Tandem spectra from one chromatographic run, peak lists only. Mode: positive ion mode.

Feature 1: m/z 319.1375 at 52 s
++++ 70-100%:
319.1368
+++ 30-70%:
133.0858
++ 10-30%:
89.0604 / 90.0641 / 303.1424
+ 0-10%:
80.0558 / 105.8852 / 125.0999 / 144.0835 / 177.1100 / 197.8866 / 199.0990 / 235.0181 / 260.0512 / 261.1414 / 272.0757 / 294.9252 / 296.0010

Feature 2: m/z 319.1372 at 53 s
++++ 70-100%:
319.1370
++ 10-30%:
80.0537 / 89.0603 / 124.0809 / 133.0884 / 317.1230
+ 0-10%:
102.0690 / 107.0739 / 125.0219 / 129.0365 / 237.0657 / 248.0394 / 249.0523 / 277.2154 / 285.1165 / 290.1787 / 300.1508 / 315.2450

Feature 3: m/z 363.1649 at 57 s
++++ 70-100%:
363.1646
++ 10-30%:
86.0367 / 89.0580 / 133.0933 / 143.0741 / 215.1684 / 224.1099 / 243.1106 / 272.0319 / 299.1399 / 320.3313 / 331.2001 / 341.9492
+ 0-10%:
165.9573 / 183.8517 / 189.0013 / 303.2813 / 329.8786

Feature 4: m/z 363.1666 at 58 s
++++ 70-100%:
255.2264 / 305.1640
+++ 30-70%:
84.0778 / 107.0614 / 134.0870 / 139.0319 / 148.9823 / 174.1341 / 180.8865 / 213.9227 / 220.0991 / 223.0951 / 258.9354 / 266.1627 / 334.0643 / 337.1821 / 346.1997 / 361.1974

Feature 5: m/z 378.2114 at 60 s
++++ 70-100%:
355.1894
++ 10-30%:
131.0858 / 151.0168 / 153.9949 / 166.9690 / 172.0163 / 223.0505 / 227.0392 / 227.2065 / 283.1230 / 298.7724 / 311.1206 / 314.1457 / 315.0020 / 320.9368 / 335.1671 / 337.1814 / 353.1765

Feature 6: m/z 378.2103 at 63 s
++++ 70-100%:
355.2016
+++ 30-70%:
335.1714 / 353.1857 / 356.1986
++ 10-30%:
133.9688 / 151.0047 / 151.9875 / 205.1670 / 213.0310 / 241.8679 / 244.7972 / 257.1018 / 260.8820 / 261.0549 / 268.9958 / 279.1070 / 333.1753 / 337.0105

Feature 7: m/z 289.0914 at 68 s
++++ 70-100%:
289.0891
++ 10-30%:
109.0970 / 155.0480 / 181.0360 / 209.9525 / 215.0238 / 228.2517 / 260.0990 / 287.0974
+ 0-10%:
172.0030 / 192.8910 / 192.9129 / 203.1404 / 215.9937 / 216.1068 / 227.1974 / 238.8837 / 264.8801

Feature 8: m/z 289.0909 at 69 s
++++ 70-100%:
289.0867
++ 10-30%:
151.1434 / 153.0578 / 153.0922 / 214.9057 / 242.1498 / 282.9247
+ 0-10%:
85.1019 / 115.0754 / 143.8562 / 174.8700 / 175.1492 / 217.9951 / 223.0307 / 231.0882 / 246.9126 / 254.8654 / 268.9986

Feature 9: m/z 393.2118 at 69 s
++++ 70-100%:
393.2122
++ 10-30%:
149.0240 / 347.1864 / 365.2019
+ 0-10%:
126.9897 / 134.9894 / 159.0201 / 189.9793 / 227.1979 / 253.0907 / 305.1119 / 321.2142 / 327.1628 / 329.1695 / 330.1827 / 333.1600 / 348.1941 / 360.1562

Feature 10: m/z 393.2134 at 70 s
++++ 70-100%:
393.2090
++ 10-30%:
347.1855 / 365.1937
+ 0-10%:
123.0885 / 149.0280 / 166.9846 / 167.0314 / 169.0340 / 226.0464 / 249.0708 / 303.1084 / 306.9454 / 325.1498 / 329.1467 / 331.3069 / 335.3204 / 358.3564 / 366.1911

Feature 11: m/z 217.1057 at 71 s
++++ 70-100%:
217.1056
++ 10-30%:
145.0844 / 156.1774 / 194.9952
+ 0-10%:
81.0707 / 99.0471 / 116.8847 / 140.9850 / 149.9092 / 176.9779 / 211.9473

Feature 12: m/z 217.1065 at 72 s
++++ 70-100%:
217.1053
++ 10-30%:
113.9643 / 126.9716 / 131.0838 / 144.0625 / 151.9359 / 175.9892 / 199.0105
+ 0-10%:
86.0955 / 192.9993

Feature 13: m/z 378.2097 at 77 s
++++ 70-100%:
335.1671 / 355.1967
+++ 30-70%:
353.1818 / 356.2029
++ 10-30%:
135.1149 / 162.9994 / 164.9962 / 174.0047 / 175.0960 / 196.1271 / 221.0616 / 227.2042 / 276.9471 / 280.0892 / 283.1147 / 336.1707 / 337.1879 / 357.1905

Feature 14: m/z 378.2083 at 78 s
++++ 70-100%:
355.1912
+++ 30-70%:
335.1687 / 353.1830
++ 10-30%:
87.0995 / 107.0856 / 134.9913 / 147.0800 / 149.1251 / 152.9962 / 154.0073 / 165.0295 / 257.0834 / 314.8616 / 330.8682 / 333.1709 / 337.1786 / 338.1888 / 356.2039

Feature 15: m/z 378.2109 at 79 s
++++ 70-100%:
355.1937
+++ 30-70%:
353.1938
++ 10-30%:
135.0029 / 138.9845 / 156.9959 / 164.9988 / 167.0527 / 187.0050 / 206.0795 / 226.0341 / 283.0177 / 283.1208 / 285.1190 / 329.8232 / 331.2213 / 333.1788 / 335.1688 / 356.1967

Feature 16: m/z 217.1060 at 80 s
++++ 70-100%:
217.1059
++ 10-30%:
128.9795 / 144.9844 / 148.9907 / 161.9483 / 191.9535 / 192.9526 / 199.1771
+ 0-10%:
152.1970 / 155.1125 / 169.9353 / 215.1745

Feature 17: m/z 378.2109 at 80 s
++++ 70-100%:
355.1867
++ 10-30%:
147.9649 / 176.9038 / 179.0118 / 183.1750 / 205.0714 / 249.0354 / 263.1153 / 277.0653 / 314.1451 / 320.0868 / 335.1661 / 336.1518 / 337.1823 / 353.1845 / 356.1925 / 358.2157 / 375.8986

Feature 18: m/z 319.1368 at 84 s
++++ 70-100%:
319.1369
++ 10-30%:
317.1652
+ 0-10%:
88.9693 / 98.9827 / 116.9657 / 136.0087 / 141.1052 / 144.1034 / 168.0171 / 171.1381 / 177.0562 / 196.0099 / 210.9819 / 227.8425 / 242.9441 / 256.2343 / 272.8595 / 275.1205

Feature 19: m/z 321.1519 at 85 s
++++ 70-100%:
319.1386 / 321.1537
++ 10-30%:
191.1806 / 255.9221 / 303.1364 / 306.3739 / 315.0936
+ 0-10%:
128.8973 / 165.1300 / 171.0953 / 186.9720 / 239.0029 / 263.0230 / 263.9329 / 275.1509 / 283.8104 / 296.0247 / 301.1409

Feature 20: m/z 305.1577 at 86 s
++++ 70-100%:
305.1599
++ 10-30%:
263.9071 / 303.1435
+ 0-10%:
83.0876 / 108.0839 / 148.0734 / 195.8715 / 196.8561 / 199.1695 / 215.8986 / 238.0144 / 240.0489 / 240.8705 / 244.1690 / 264.9123 / 279.1046 / 282.8825 / 287.2302

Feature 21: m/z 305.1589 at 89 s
++++ 70-100%:
305.1579
++ 10-30%:
303.1418
+ 0-10%:
115.0383 / 124.9482 / 125.0916 / 137.1000 / 152.0734 / 183.0909 / 188.0005 / 199.1780 / 215.1337 / 226.8956 / 245.8923 / 254.9039 / 264.9773 / 272.7250 / 283.8794 / 303.2289

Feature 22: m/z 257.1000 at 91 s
++++ 70-100%:
257.0996
++ 10-30%:
103.0762 / 126.9575 / 247.0964
+ 0-10%:
85.0318 / 89.0616 / 133.0809 / 134.0905 / 147.0378 / 171.0138 / 185.1253 / 185.1588 / 189.8845 / 190.0058 / 217.9303 / 227.9441 / 253.0499 / 255.2123

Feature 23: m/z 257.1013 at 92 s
++++ 70-100%:
257.0989
++ 10-30%:
86.1030 / 149.1327 / 212.0365 / 239.1480
+ 0-10%:
89.0589 / 104.0465 / 125.0870 / 131.1051 / 133.0898 / 140.0683 / 190.9696 / 223.8478 / 235.0196 / 235.0484 / 255.1389

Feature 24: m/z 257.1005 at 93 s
++++ 70-100%:
257.1018
++ 10-30%:
117.0924 / 123.0483
+ 0-10%:
83.0864 / 89.0602 / 97.0624 / 103.0396 / 104.9628 / 109.0668 / 111.1189 / 128.8941 / 177.1626 / 180.0184 / 193.9663 / 197.0740 / 211.9590 / 227.0213 / 255.1830

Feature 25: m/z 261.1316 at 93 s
++++ 70-100%:
261.1334
++ 10-30%:
158.1189 / 219.0722 / 240.1076
+ 0-10%:
87.0445 / 98.0335 / 183.1763 / 255.9504

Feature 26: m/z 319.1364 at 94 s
++++ 70-100%:
319.1388
++ 10-30%:
97.1023 / 121.0643 / 285.8982 / 303.1478 / 317.1306
+ 0-10%:
86.0613 / 192.9094 / 199.1642 / 210.9223 / 221.0767 / 251.0612 / 262.0565 / 265.0532 / 276.9219 / 289.1325 / 303.0846 / 313.8875

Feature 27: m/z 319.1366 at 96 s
++++ 70-100%:
319.1332
++ 10-30%:
176.0998 / 233.1915 / 261.1300 / 317.1079
+ 0-10%:
100.9442 / 107.0495 / 109.1039 / 116.1044 / 170.0689 / 173.9853 / 214.0480 / 227.2064 / 254.8893 / 271.9902 / 272.8515 / 303.1389 / 317.2021

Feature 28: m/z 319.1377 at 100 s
++++ 70-100%:
319.1356
++ 10-30%:
290.7435
+ 0-10%:
84.9578 / 123.0809 / 169.0556 / 180.9088 / 181.0699 / 187.1264 / 198.9057 / 200.1682 / 218.8767 / 224.0860 / 247.8848 / 261.1370 / 267.9127 / 302.8625 / 303.1424 / 317.0942

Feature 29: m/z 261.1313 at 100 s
++++ 70-100%:
261.1333
++ 10-30%:
184.0272 / 243.9271
+ 0-10%:
92.9468 / 168.9275 / 210.9355 / 258.8687

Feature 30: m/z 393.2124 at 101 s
++++ 70-100%:
393.2104
++ 10-30%:
329.1764 / 347.1944
+ 0-10%:
113.1383 / 149.0255 / 156.9947 / 164.9176 / 167.0336 / 179.0022 / 196.9625 / 263.0888 / 281.1104 / 283.9270 / 286.0190 / 307.1664 / 323.9152 / 352.1866 / 365.2025

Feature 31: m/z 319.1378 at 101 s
++++ 70-100%:
319.1338
++ 10-30%:
189.0053 / 212.0768 / 217.1064 / 249.0704 / 271.1185 / 308.8983
+ 0-10%:
115.9598 / 123.0652 / 162.9742 / 163.0089 / 178.9612 / 224.8644 / 227.0603 / 254.8554 / 283.2047 / 303.1369

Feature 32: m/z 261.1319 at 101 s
++++ 70-100%:
261.1306
++ 10-30%:
114.0940 / 138.9885 / 177.9852 / 214.9270 / 215.0417 / 239.8899
+ 0-10%:
131.9722 / 147.1152 / 225.0472 / 237.9401 / 250.0913 / 259.1082

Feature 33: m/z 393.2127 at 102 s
++++ 70-100%:
393.2107
++ 10-30%:
149.0229 / 347.1900
+ 0-10%:
199.0149 / 204.0008 / 209.0464 / 217.1714 / 259.9526 / 327.1542 / 329.1782 / 338.1703 / 348.1837 / 349.1941 / 359.3639 / 365.1943 / 370.2064 / 391.1760 / 391.2253

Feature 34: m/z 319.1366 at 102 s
++++ 70-100%:
319.1398
++ 10-30%:
182.0095 / 194.0302 / 229.8835 / 276.7845 / 276.8833 / 291.0877 / 303.1440 / 308.8848 / 312.9319 / 317.1880
+ 0-10%:
91.0552 / 131.9713 / 137.0315 / 150.1037 / 247.2032 / 278.0873 / 301.1560

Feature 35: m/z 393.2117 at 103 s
++++ 70-100%:
393.2111
++ 10-30%:
347.1897
+ 0-10%:
83.0877 / 148.9975 / 149.0259 / 258.9590 / 290.8938 / 307.1649 / 327.1635 / 329.1789 / 330.1803 / 344.8562 / 345.2052 / 350.8865 / 363.2105 / 363.8232 / 365.2091 / 391.1975

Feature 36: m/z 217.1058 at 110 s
++++ 70-100%:
217.1068
++ 10-30%:
111.1179 / 113.9623 / 131.9732 / 133.9270 / 204.0315 / 211.9335 / 215.1371
+ 0-10%:
188.9217

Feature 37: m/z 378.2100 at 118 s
++++ 70-100%:
355.1937
++ 10-30%:
88.9568 / 95.0876 / 138.9804 / 169.0291 / 170.0090 / 183.0170 / 196.0695 / 213.0181 / 227.2044 / 275.1605 / 329.1353 / 338.1878 / 339.3418 / 347.1641 / 353.1812 / 356.2155 / 366.2132

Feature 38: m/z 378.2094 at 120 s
++++ 70-100%:
355.1951
++ 10-30%:
115.9615 / 126.9841 / 155.0142 / 179.0481 / 197.0599 / 227.2003 / 247.0366 / 250.0650 / 289.1730 / 291.1224 / 293.1310 / 335.1612 / 351.1552 / 353.1718 / 356.1917 / 361.1595 / 376.1951

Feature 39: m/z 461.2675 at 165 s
++++ 70-100%:
89.0592 / 133.0857
+++ 30-70%:
177.1127
++ 10-30%:
87.0430 / 144.0770 / 166.0897 / 188.1034 / 221.1403
+ 0-10%:
90.0632 / 103.0388 / 107.0718 / 146.0970 / 155.0974 / 210.1179 / 459.2833

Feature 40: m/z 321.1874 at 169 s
++++ 70-100%:
215.1285
+++ 30-70%:
123.0801 / 260.2267 / 303.1823
++ 10-30%:
83.0853 / 97.1024 / 108.0788 / 124.0834 / 148.0777 / 150.0908 / 196.0970 / 216.1297 / 219.0544 / 259.1537 / 275.1760 / 301.1784 / 302.1651 / 304.1779

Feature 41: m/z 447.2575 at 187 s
++++ 70-100%:
447.2575
++ 10-30%:
428.3164 / 430.3328
+ 0-10%:
100.0760 / 128.0708 / 161.1321 / 429.3189 / 431.3359 / 445.2716

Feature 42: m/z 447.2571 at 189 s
++++ 70-100%:
447.2586
+++ 30-70%:
193.0509 / 237.0752
++ 10-30%:
149.0246 / 385.0903 / 428.3148 / 429.1186 / 430.3339
+ 0-10%:
89.0565 / 119.0849 / 128.0741 / 133.0860 / 194.0544 / 359.0758 / 429.3227 / 431.3380 / 445.2410 / 445.2878

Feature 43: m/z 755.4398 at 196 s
++++ 70-100%:
755.4396
+ 0-10%:
89.0601 / 125.1590 / 131.0742 / 133.0875 / 143.1060 / 144.0801 / 166.0903 / 173.1314 / 177.1114 / 193.0566 / 385.0884 / 391.1977 / 429.1217 / 473.1385 / 751.4879 / 753.3237 / 753.4008

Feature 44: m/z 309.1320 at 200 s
++++ 70-100%:
309.1335
++ 10-30%:
247.1391 / 307.1577
+ 0-10%:
81.0689 / 83.0452 / 84.0775 / 95.0496 / 95.0858 / 120.0729 / 125.0962 / 171.1118 / 178.1306 / 183.1366 / 188.0598 / 199.0624 / 249.1025 / 251.1253 / 263.1243

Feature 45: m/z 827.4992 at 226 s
++++ 70-100%:
827.4946
+ 0-10%:
81.0676 / 89.0600 / 133.0853 / 171.1378 / 172.1431 / 177.1147 / 199.1325 / 323.2611 / 779.3784 / 780.3931 / 806.5289 / 823.3818 / 823.4948 / 823.5539 / 824.3903 / 824.5480 / 825.4808

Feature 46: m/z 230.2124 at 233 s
++++ 70-100%:
230.2135
++ 10-30%:
202.2168 / 212.1983
+ 0-10%:
95.0866 / 125.0957 / 171.1772 / 184.2061 / 203.2220 / 207.9474 / 211.1684 / 213.2043

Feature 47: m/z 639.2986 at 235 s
++++ 70-100%:
639.2982
++ 10-30%:
133.0873 / 143.0855 / 145.1017 / 157.1029 / 199.1476 / 459.2328
+ 0-10%:
81.0702 / 89.0612 / 148.1188 / 159.1133 / 257.1912 / 259.1704 / 345.2122 / 519.2492 / 579.2797 / 637.2796 / 637.3254

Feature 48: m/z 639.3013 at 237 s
++++ 70-100%:
639.3040
++ 10-30%:
89.0608 / 119.0881 / 131.0853 / 459.2448 / 579.2810
+ 0-10%:
91.0547 / 93.0686 / 121.1028 / 128.0616 / 129.0687 / 157.1032 / 199.1466 / 399.2203 / 400.2159 / 460.2418 / 519.2551 / 637.2731

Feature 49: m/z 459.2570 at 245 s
++++ 70-100%:
459.2584
++ 10-30%:
131.0840 / 457.2734
+ 0-10%:
89.0473 / 93.0686 / 95.0846 / 126.0080 / 133.0807 / 175.1114 / 181.1178 / 193.0837 / 205.1680 / 253.1934 / 257.8635 / 309.2223 / 351.9073 / 385.1166 / 457.4243

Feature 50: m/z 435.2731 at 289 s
++++ 70-100%:
347.1837
+++ 30-70%:
435.2726
++ 10-30%:
182.0560 / 348.1882 / 417.2614
+ 0-10%:
195.0636 / 199.1694 / 266.1500 / 295.1544 / 319.1898 / 418.2690

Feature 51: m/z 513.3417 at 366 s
++++ 70-100%:
513.3416
+ 0-10%:
133.0835 / 142.0272 / 171.1390 / 172.1427 / 199.1694 / 200.1314 / 255.2315 / 369.2249 / 382.2211

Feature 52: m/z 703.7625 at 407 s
++++ 70-100%:
703.7624
++ 10-30%:
701.7807
+ 0-10%:
89.0983 / 109.1477 / 117.1393 / 119.1371 / 121.1532 / 124.1337 / 133.1431 / 221.2285 / 447.4085 / 461.5602 / 563.7475 / 564.7581 / 657.7435 / 699.7811 / 700.7549 / 700.7999

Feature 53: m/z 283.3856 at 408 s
++++ 70-100%:
125.1516 / 149.1974
+++ 30-70%:
79.0889 / 81.1041 / 93.1093 / 107.1311 / 111.1272 / 115.1226 / 135.1723 / 139.1714 / 167.2119
++ 10-30%:
97.1054 / 101.1046 / 109.1431 / 121.1298 / 143.1685 / 185.2364 / 247.3116

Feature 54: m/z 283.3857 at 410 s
++++ 70-100%:
97.1066 / 111.1279
+++ 30-70%:
93.1108 / 98.1126 / 109.1476 / 135.1746 / 139.1719 / 154.2031
++ 10-30%:
81.1051 / 83.0845 / 84.0894 / 88.1162 / 95.1271 / 121.1530 / 125.1507 / 126.1528 / 134.1523 / 167.2135

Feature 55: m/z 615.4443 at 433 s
++++ 70-100%:
613.4281 / 615.4431

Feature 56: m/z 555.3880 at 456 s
++++ 70-100%:
555.3873
+ 0-10%:
89.0582 / 107.0855 / 119.0851 / 133.0848 / 133.0989 / 145.1034 / 206.1633 / 227.1989 / 283.1752 / 311.2973 / 312.2954 / 509.3821 / 535.4572 / 552.4418 / 553.4007 / 553.4424

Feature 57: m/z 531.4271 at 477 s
++++ 70-100%:
199.1709 / 227.2020
++ 10-30%:
171.1389 / 228.2061 / 255.2323
+ 0-10%:
200.1730

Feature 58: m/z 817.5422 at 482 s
++++ 70-100%:
817.5423
+++ 30-70%:
171.1380 / 227.2009 / 283.2644
++ 10-30%:
815.5510
+ 0-10%:
172.1425 / 199.1713 / 228.2053 / 255.2295 / 311.2907 / 447.2232 / 535.2715

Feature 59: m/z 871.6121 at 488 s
++++ 70-100%:
871.6124
+++ 30-70%:
98.9842 / 227.2014
++ 10-30%:
171.1391 / 228.2060 / 267.1733 / 435.3620
+ 0-10%:
116.9972 / 117.0903 / 172.1422 / 255.2328 / 283.2622 / 309.2804 / 310.2848 / 436.3682 / 867.6738 / 868.6725 / 869.6809

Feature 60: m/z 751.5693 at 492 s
++++ 70-100%:
227.2016
++ 10-30%:
228.2058
+ 0-10%:
171.1391 / 199.1703 / 255.2326 / 283.2636

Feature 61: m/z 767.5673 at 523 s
++++ 70-100%:
767.5676
+++ 30-70%:
227.2020 / 255.2332
++ 10-30%:
311.2954 / 764.6257
+ 0-10%:
171.1384 / 199.1716 / 200.1722 / 228.2041 / 256.2357 / 283.2668 / 309.2812 / 310.2865 / 312.3007 / 765.6289

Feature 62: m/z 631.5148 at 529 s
++++ 70-100%:
227.2012 / 255.2327
++ 10-30%:
228.2040 / 256.2359
+ 0-10%:
199.1694 / 283.2642

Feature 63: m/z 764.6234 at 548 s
++++ 70-100%:
227.2014 / 283.2635
+++ 30-70%:
255.2328 / 764.6224
++ 10-30%:
228.2036 / 284.2668 / 311.2955
+ 0-10%:
199.1713 / 256.2365

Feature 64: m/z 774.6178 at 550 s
++++ 70-100%:
227.2013 / 309.2796
+++ 30-70%:
770.5832
++ 10-30%:
228.2051 / 310.2827 / 771.5867
+ 0-10%:
772.5914

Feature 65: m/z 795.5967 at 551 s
++++ 70-100%:
795.5969
++ 10-30%:
227.2020
+ 0-10%:
117.0918 / 199.1712 / 228.2058 / 229.2089 / 255.2324 / 256.2368 / 283.2639 / 284.2653 / 309.2826 / 310.2843 / 311.2924 / 791.6335 / 792.6570 / 793.4955 / 793.5660 / 793.6573

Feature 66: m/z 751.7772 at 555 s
++++ 70-100%:
751.7783
+ 0-10%:
87.0673 / 191.1585 / 227.2621 / 228.2705 / 255.3042 / 256.3099 / 283.3455 / 284.3442 / 285.3539 / 309.3638 / 311.3810 / 469.4469 / 551.5449 / 551.5740 / 748.7276 / 748.8404 / 749.8372

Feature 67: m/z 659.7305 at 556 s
++++ 70-100%:
227.2650 / 255.3034 / 283.3433
++ 10-30%:
228.2675 / 284.3467
+ 0-10%:
256.3091

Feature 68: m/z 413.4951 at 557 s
++++ 70-100%:
413.4927
+++ 30-70%:
97.0928
++ 10-30%:
109.0944
+ 0-10%:
97.1283 / 98.0930 / 105.0980 / 107.1157 / 109.1292 / 110.0977 / 121.0987 / 123.1146 / 135.1540 / 136.1526 / 147.1641 / 151.1913 / 157.1459 / 163.1570 / 395.3706

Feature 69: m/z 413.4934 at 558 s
++++ 70-100%:
413.4946
+++ 30-70%:
109.0939
++ 10-30%:
97.0910 / 123.1140
+ 0-10%:
81.0929 / 83.0713 / 105.0955 / 109.1293 / 119.1169 / 121.1041 / 123.1508 / 131.1206 / 137.1730 / 187.1994 / 191.2000 / 196.1386 / 269.3022 / 395.4728

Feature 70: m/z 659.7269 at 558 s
++++ 70-100%:
227.2642 / 283.3424
+++ 30-70%:
255.3027
++ 10-30%:
199.2240 / 228.2689 / 284.3440
+ 0-10%:
256.3033 / 311.3828

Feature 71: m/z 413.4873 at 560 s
++++ 70-100%:
413.4882
++ 10-30%:
97.0898 / 109.0939 / 123.1133
+ 0-10%:
81.0906 / 82.0938 / 83.0709 / 97.1289 / 98.0945 / 105.0990 / 121.1352 / 127.1156 / 138.1370 / 151.1889 / 163.1577 / 163.1937 / 187.2014 / 395.4722

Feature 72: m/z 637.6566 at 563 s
++++ 70-100%:
637.6589
+ 0-10%:
81.0504 / 133.1199 / 177.1528 / 227.2623 / 240.2966 / 265.3155 / 285.3413 / 311.3681 / 339.3545 / 340.2902 / 418.7880 / 563.6616 / 604.6440 / 616.3909 / 621.7305 / 635.5471 / 635.7430

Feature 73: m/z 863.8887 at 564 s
++++ 70-100%:
255.2936 / 283.3317
+++ 30-70%:
227.2569 / 311.3702
++ 10-30%:
256.2967 / 284.3356 / 312.3716
+ 0-10%:
228.2593 / 431.2877 / 447.3279 / 461.3459

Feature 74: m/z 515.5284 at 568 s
++++ 70-100%:
143.0478
++ 10-30%:
89.0259 / 144.0569 / 329.2903
+ 0-10%:
86.1177 / 109.1292 / 115.0475 / 116.0534 / 134.0659 / 161.0636 / 190.1389

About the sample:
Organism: Homo sapiens
Instrument: maXis
Method: RP C18 LC-MS/MS positive, maXis qTOF
Extract: 90% ethanol
Material: feces (swab extract)
Data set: AMG 500 antibiotics 09222016
Keywords: Fecal, American Gut, antibiotic
MassIVE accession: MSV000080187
